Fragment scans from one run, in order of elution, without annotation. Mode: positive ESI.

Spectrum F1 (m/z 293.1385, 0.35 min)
- 93.070 (441)
- 105.070 (498)
- 109.065 (451)
- 119.085 (513)
- 131.086 (438)
- 145.101 (584)
- 159.081 (472)
- 159.117 (608)
- 161.097 (434)
- 173.097 (688)
- 187.112 (754)
- 201.127 (585)
- 205.124 (433)
- 215.108 (436)
- 219.138 (476)
- 229.122 (895)
- 233.116 (487)
- 247.133 (931)
- 257.117 (450)
- 275.095 (430)
- 275.130 (999)
- 275.165 (520)

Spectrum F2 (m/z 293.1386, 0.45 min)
- 119.086 (429)
- 131.086 (465)
- 145.101 (521)
- 159.117 (650)
- 161.097 (458)
- 173.096 (563)
- 173.133 (359)
- 175.111 (399)
- 185.133 (359)
- 187.112 (644)
- 191.107 (386)
- 201.091 (361)
- 201.127 (598)
- 215.108 (469)
- 219.139 (371)
- 229.122 (857)
- 233.116 (575)
- 247.096 (385)
- 247.133 (947)
- 275.093 (433)
- 275.129 (999)
- 275.165 (480)

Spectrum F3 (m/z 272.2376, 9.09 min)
- 85.101 (8)
- 104.071 (129)
- 272.238 (999)

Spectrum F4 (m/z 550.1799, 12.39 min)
- 91.058 (487)
- 299.061 (999)
- 353.172 (374)

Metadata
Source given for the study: environmental samples
Acquired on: Q Exactive
Study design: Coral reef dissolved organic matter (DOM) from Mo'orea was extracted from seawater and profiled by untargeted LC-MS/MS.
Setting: coral reef, Mo'orea
Material: seawater DOM (PPL extract)
Method: Q Exactive LC-MS/MS, PPL extract
Dataset: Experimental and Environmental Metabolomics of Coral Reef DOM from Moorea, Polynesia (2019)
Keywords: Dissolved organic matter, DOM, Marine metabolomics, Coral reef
